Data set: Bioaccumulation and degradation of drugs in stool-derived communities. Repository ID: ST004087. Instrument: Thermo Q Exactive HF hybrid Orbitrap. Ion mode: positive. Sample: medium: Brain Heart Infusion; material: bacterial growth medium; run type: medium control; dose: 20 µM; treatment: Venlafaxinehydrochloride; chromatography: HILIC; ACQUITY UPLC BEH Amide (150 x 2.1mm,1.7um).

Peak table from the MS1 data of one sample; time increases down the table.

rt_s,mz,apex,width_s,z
32,475.2588,5.8e5,2,-
32,305.1862,4.4e5,4,-
32,289.1576,4.1e5,3,-
32,222.1125,3.5e5,4,-
32,384.2129,4.8e6,2,1
32,169.0972,3.5e6,2,-
32,81.0170,2.7e6,2,-
32,112.0759,1.8e6,5,-
32,169.0608,1.8e6,2,-
32,227.0113,1.7e6,2,-
32,152.0343,1.7e6,2,-
32,230.1389,1.6e6,4,-
32,452.1828,1.6e6,2,1
32,243.1704,1.2e6,5,-
32,342.2389,1.2e6,3,-
32,133.1054,1.0e6,15,-
32,192.1019,8.4e5,9,-
32,116.0820,7.6e5,2,-
32,180.1131,5.7e5,4,-
32,275.1602,5.4e5,2,-
32,223.1077,5.4e5,3,-
32,229.1547,4.6e5,3,-
32,410.2282,4.5e5,2,-
32,141.1023,4.0e5,3,-
32,241.1184,3.7e5,4,-
32,312.1919,3.6e5,2,-
33,319.1863,2.2e6,3,-
33,167.0815,1.9e6,2,-
33,301.2122,1.6e6,2,-
33,402.0748,9.0e5,1,-
33,398.2651,8.1e5,2,-
33,182.0813,7.7e5,5,-
33,379.1862,7.0e5,1,-
33,406.1949,6.9e5,2,-
33,218.9757,6.7e5,1,-
33,207.0877,3.8e5,1,-
33,280.1272,3.7e5,3,-
33,117.0059,4.6e6,1,-
33,128.5138,3.5e6,1,-
33,196.9566,3.0e6,3,-
33,199.1442,1.1e6,2,-
33,241.0270,9.7e5,2,-
33,239.1489,6.0e5,2,-
33,213.1234,4.8e5,4,-
34,217.9773,2.6e6,2,-
34,176.9507,1.2e6,2,-
34,232.0638,8.6e5,4,-
34,135.4995,4.5e6,2,-
34,252.1231,4.2e6,4,-
34,287.1965,4.1e6,3,-
34,126.4942,4.0e6,2,-
34,365.9027,3.3e6,2,-
34,97.0400,3.1e6,5,-
34,147.0074,2.9e6,2,-
34,175.9827,2.5e6,2,-
34,255.9630,2.5e6,8,-
34,158.0634,2.0e6,7,-
34,145.9857,2.8e6,5,-
34,62.0189,2.6e6,2,-
35,324.8763,1.8e6,2,-
35,195.1227,1.3e6,4,-
35,402.8902,2.7e6,5,-
35,83.0166,2.1e6,7,-
35,135.0555,1.2e6,3,-
35,165.5011,3.0e6,4,-
35,134.9563,1.7e6,9,-
35,223.9684,1.5e6,3,-
36,373.0073,2.9e6,2,-
36,63.0070,2.8e6,6,-
36,260.9560,1.7e6,6,-
36,62.9905,3.3e6,6,-
36,143.9901,2.2e6,4,-
36,246.9312,1.6e6,7,-
36,274.1836,1.4e6,8,-
37,161.0269,1.7e6,6,-
37,157.5881,1.4e6,3,-
37,62.0190,4.0e6,6,-
37,254.9646,4.2e6,6,-
37,65.9940,2.5e6,4,-
37,273.1808,2.2e6,9,-
37,156.4851,1.5e6,3,-
37,294.9936,1.4e6,2,-
37,453.3079,1.2e6,5,-
38,115.0504,2.5e6,4,-
38,168.1019,1.9e6,3,-
38,124.0759,3.8e6,11,-
38,221.9732,2.7e6,9,-
39,154.0863,4.7e6,8,-
39,305.1707,4.5e6,6,-
39,146.0601,2.8e6,3,-
39,365.9026,1.6e6,5,-
39,162.0775,3.3e6,5,-
39,160.0969,2.6e6,3,-
40,204.1232,2.2e6,4,-
40,225.1234,1.6e6,4,-
40,126.4943,1.5e6,4,-
40,196.9566,2.7e6,7,-
40,339.1374,2.5e6,5,-
40,292.1037,9.6e5,4,-
40,186.0760,1.6e6,4,-
40,104.0709,1.3e6,6,-
40,170.0811,1.2e6,2,-
40,212.0918,8.2e5,8,-
41,138.0914,3.2e6,9,-
41,217.9772,2.2e6,6,-
41,221.9679,1.5e6,6,-
41,328.2231,1.1e6,2,-
41,135.0554,8.4e5,3,-
41,184.1162,8.0e5,3,-
41,176.9508,7.8e5,6,-
41,183.1323,7.5e5,4,-
41,163.0866,5.9e5,7,-
41,180.9420,4.6e5,3,-
42,236.9627,4.5e6,5,-
42,149.0710,2.8e6,5,-
42,207.1857,2.1e6,4,-
42,421.2443,1.3e6,2,-
42,301.1182,1.3e6,5,-
42,233.0956,1.3e6,4,-
42,275.1600,8.7e5,2,-
42,250.1551,6.4e5,4,-
42,227.1391,4.5e6,7,1
42,108.0447,2.0e6,4,-
42,220.9761,1.8e6,4,-
42,188.0918,1.6e6,6,-
42,236.0952,8.0e5,5,-
42,140.9958,6.2e5,16,-
42,117.0060,2.4e6,6,-
42,218.9757,6.4e5,5,-
42,88.0761,5.9e5,6,-
42,547.2792,5.4e5,4,-
43,128.5139,2.4e6,6,-
43,229.1548,1.7e6,9,-
43,204.0868,7.1e5,3,-
43,143.0816,6.1e5,4,-
43,199.9754,1.4e6,3,-
43,309.1557,9.8e5,6,-
43,213.1024,9.0e5,6,-
43,239.1392,8.1e5,5,-
43,368.9025,6.0e5,3,-
43,241.0271,5.4e5,2,-
43,338.3420,5.4e5,6,-
43,226.0121,5.2e5,6,-
43,194.0813,4.8e5,6,-
43,165.1024,4.6e5,4,-
43,282.1449,3.5e5,4,-
44,173.1286,3.9e6,7,-
44,168.0632,2.8e6,3,-
44,128.0708,2.1e6,6,-
44,208.0969,1.1e6,4,-
44,263.9990,9.3e5,3,-
44,331.9153,8.3e5,3,-
44,141.9834,5.6e5,14,-
44,296.0694,5.5e5,3,-
44,441.9998,4.2e5,3,-
44,142.0864,4.1e5,4,-
44,81.0306,3.7e5,2,-
44,102.0917,3.5e5,5,-
44,122.0966,3.7e6,4,1
44,79.0100,2.7e6,2,-
44,114.0552,2.1e6,4,-
44,241.1699,1.3e6,5,-
44,120.0810,1.2e6,21,-
44,111.0205,8.2e5,8,-
44,132.0657,7.6e5,2,-
44,227.0115,6.1e5,2,-
44,112.0183,4.3e5,2,-
44,196.0970,4.3e5,5,-
44,201.1235,1.6e6,5,-
44,288.1344,7.6e5,5,-
44,196.0581,6.5e5,2,-
44,237.1236,5.6e5,8,-
44,387.2030,4.5e5,4,-
44,529.2658,4.1e5,3,-
45,124.0871,4.5e6,6,-
45,156.0656,3.9e6,2,-
45,174.0762,2.2e6,3,-
45,370.2337,1.1e6,9,-
45,342.0750,1.0e6,4,-
45,511.2556,1.1e6,6,-
45,296.1354,1.1e6,6,-
45,301.0482,7.7e5,4,-
45,439.1327,7.1e5,2,-
45,123.0919,4.2e5,5,-
45,125.0792,3.6e5,2,-
45,266.1501,3.4e5,3,-
46,88.1125,4.0e6,2,1
46,184.9856,3.7e6,17,-
46,247.1077,9.1e5,4,-
46,358.0566,7.0e5,4,-
46,70.0656,6.5e5,6,-
46,207.1242,4.2e5,5,-
46,147.0917,4.2e5,5,-
46,214.1063,4.2e5,7,-
46,119.0898,3.9e5,8,-
46,480.1591,3.8e5,2,-
46,227.1543,4.0e6,6,1
46,158.0813,2.1e6,4,-
46,186.9810,1.7e6,20,-
46,159.1129,1.6e6,6,-
46,291.1551,1.4e6,5,-
46,266.1651,1.4e6,6,1
46,261.1445,9.3e5,6,-
46,252.1233,8.2e5,4,-
46,291.1340,7.5e5,5,-
46,184.0969,7.3e5,4,-
46,128.1072,4.4e5,4,-
46,111.0556,4.4e5,6,-
46,345.0794,4.4e5,3,-
46,210.0761,3.7e5,2,-
46,195.1228,3.6e5,4,-
46,274.2743,3.5e5,3,-
46,252.1343,3.4e5,3,-
46,200.9958,1.1e6,7,-
46,79.0262,9.8e5,4,-
46,284.1969,5.5e5,4,-
46,201.9912,5.1e5,9,-
47,98.5124,3.3e6,16,-
47,176.0918,2.5e6,3,-
47,180.9899,2.0e6,15,-
47,215.1386,1.1e6,3,-
47,359.2654,7.1e5,4,-
47,130.1592,6.9e5,8,-
47,269.1130,6.5e5,3,-
47,109.0763,6.2e5,9,-
47,99.0637,3.5e5,3,-
47,113.0712,3.4e5,5,-
47,138.9954,3.0e6,15,-
47,113.9639,2.3e6,7,-
47,257.1499,2.3e6,4,-
47,159.9692,2.2e6,14,-
47,197.0921,1.4e6,4,-
47,317.0305,1.4e6,4,-
47,180.1019,1.4e6,4,-
47,211.1265,1.0e6,7,-
47,280.0433,1.0e6,3,-
47,210.1125,9.8e5,5,-
47,238.1074,9.3e5,5,-
47,327.1552,9.0e5,5,-
47,335.0330,8.0e5,6,-
47,287.8892,7.6e5,9,-
47,89.5072,7.4e5,9,-
47,235.1079,7.4e5,5,-
47,194.1038,6.0e5,4,-
47,246.1334,5.9e5,6,-
47,144.0656,4.5e5,5,-
47,280.1810,4.4e5,5,-
47,455.2867,4.1e5,5,-
47,378.2008,3.9e5,4,-
47,473.1169,3.8e5,3,-
47,425.2759,3.8e5,4,-
47,136.0758,3.8e5,7,-
48,185.0970,4.3e6,3,-
48,168.1132,1.5e6,5,-
48,97.9691,1.4e6,11,-
48,423.1031,1.0e6,3,-
48,255.1342,9.3e5,7,-
48,236.0530,5.9e5,3,-
48,110.5220,5.4e5,2,-
48,396.2129,4.9e5,5,-
48,305.8997,4.5e5,3,-
48,110.0651,2.5e6,4,-
48,130.0864,1.8e6,6,-
48,437.1167,1.6e6,3,-
48,328.9156,1.5e6,10,-
48,271.1655,1.4e6,8,-
48,321.0696,1.3e6,5,-
48,336.1897,9.8e5,5,-
48,79.0260,7.8e5,6,-
48,425.9729,6.3e5,4,-
48,148.0605,5.0e5,7,-
48,171.1129,4.9e5,6,-
48,121.0655,3.8e6,2,-
48,215.1434,2.4e6,7,-
48,223.9884,8.7e5,9,-
48,234.1336,6.2e5,3,-
48,95.0608,5.3e5,11,-
48,203.1392,4.3e5,4,-
48,270.1814,4.1e5,6,-
49,69.8029,3.4e6,7,-
49,344.2180,2.5e6,9,-
49,279.5155,2.5e6,4,-
49,276.9165,2.4e6,3,-
49,69.8041,2.2e6,8,-
49,202.1358,1.5e6,7,-
49,183.9890,1.5e6,10,-
49,134.0737,1.4e6,7,-
49,276.9073,8.8e5,7,-
49,279.5248,7.7e5,7,-
49,224.0118,7.7e5,13,-
49,268.1289,4.6e5,4,-
49,261.2043,3.9e6,7,-
49,139.9880,1.5e6,17,-
49,147.0805,1.1e6,7,-
49,466.1402,1.0e6,4,-
49,340.0591,8.9e5,4,-
49,279.2968,8.0e5,2,-
49,192.0767,7.4e5,4,-
49,255.1703,7.3e5,5,-
49,267.1319,6.7e5,4,-
49,253.1175,4.4e5,9,-
49,106.0501,4.1e5,3,-
49,143.9592,3.7e5,8,-
50,257.1648,1.4e6,7,1
50,129.0660,1.0e6,3,-
50,192.0689,9.7e5,6,-
50,366.2007,7.0e5,4,-
50,92.0373,5.4e5,13,-
50,285.1451,5.3e5,3,-
50,140.9618,4.9e5,4,-
50,216.1464,4.6e5,6,-
50,245.1496,1.6e6,7,-
50,113.0348,9.7e5,3,-
50,294.0532,6.1e5,5,-
50,158.1540,4.1e5,3,-
50,299.0321,2.3e6,5,-
50,172.0968,1.6e6,9,-
50,152.0706,1.0e6,6,-
50,328.1765,7.4e5,2,-
50,139.9634,6.0e5,12,-
50,252.0844,5.4e5,3,-
50,345.2213,5.4e5,5,-
51,197.1108,2.5e6,6,-
51,115.0868,1.8e6,4,-
51,285.0167,1.5e6,5,-
51,181.9883,7.8e5,15,-
51,187.1078,5.6e5,5,-
51,278.1313,3.2e6,4,-
51,60.0450,2.9e6,30,-
51,116.1436,1.6e6,16,-
51,480.1539,1.1e6,4,-
51,509.1805,1.0e6,5,-
51,254.1497,7.6e5,8,-
51,425.9679,4.6e5,2,-
52,326.0439,1.2e6,4,-
52,280.0382,7.7e5,4,-
52,278.1882,4.3e6,7,-
52,278.2400,3.2e6,4,-
52,278.1783,2.0e6,3,-
52,113.9639,1.6e6,4,-
52,477.2436,1.5e6,4,-
52,328.0592,1.5e6,6,-
52,398.0214,1.3e6,5,-
52,268.1657,1.2e6,8,-
52,177.1387,1.1e6,9,-
52,74.5233,1.0e6,6,-
52,266.0898,9.6e5,6,-
52,278.1680,8.7e5,6,-
52,284.1002,8.1e5,5,-
52,74.5246,6.5e5,7,-
52,369.0856,6.5e5,5,-
52,481.1380,5.5e5,5,-
52,136.0618,4.4e6,6,-
52,278.3008,3.8e6,6,1
52,99.0556,2.7e6,5,-
52,323.0806,2.0e6,6,-
52,118.0654,1.9e6,48,-
52,279.2329,1.7e6,7,-
52,252.1500,1.4e6,6,-
52,245.0955,1.2e6,2,-
52,455.2613,9.1e5,4,-
52,105.0702,9.0e5,7,-
52,91.0546,8.9e5,5,-
52,141.1024,7.3e5,5,-
52,113.1076,6.4e5,5,-
52,188.0917,5.7e5,3,-
52,127.0503,5.6e5,5,-
52,152.1434,5.1e5,4,-
52,216.0769,4.3e5,7,-
52,180.1020,3.9e5,5,-
52,142.1227,3.5e5,3,-
53,276.9162,2.0e6,3,-
53,470.2614,1.7e6,4,-
53,524.1808,1.3e6,4,-
53,164.1363,7.5e5,65,-
53,223.1805,7.2e5,8,-
53,241.1185,5.5e5,4,-
53,139.0867,5.1e5,5,-
53,152.1302,4.7e5,4,-
53,278.2927,3.9e6,2,-
53,278.1829,3.4e6,2,-
53,278.2447,2.7e6,2,-
53,263.1884,1.8e6,7,-
53,249.2047,1.7e6,7,-
53,124.0759,1.3e6,5,-
53,274.1191,7.3e5,6,-
53,279.1285,7.0e5,2,-
53,209.1285,6.6e5,6,-
53,110.5220,5.3e5,5,-
53,179.0452,4.8e5,3,-
53,145.9854,3.5e5,4,-
54,233.1033,9.8e5,4,-
54,539.2393,7.4e5,3,-
54,491.2588,5.5e5,7,-
54,81.0452,4.0e5,3,-
54,183.9833,3.6e5,3,-
54,183.0952,2.9e6,5,-
54,469.2770,7.1e5,3,-
54,268.1182,6.6e5,3,-
54,539.1798,5.4e5,3,-
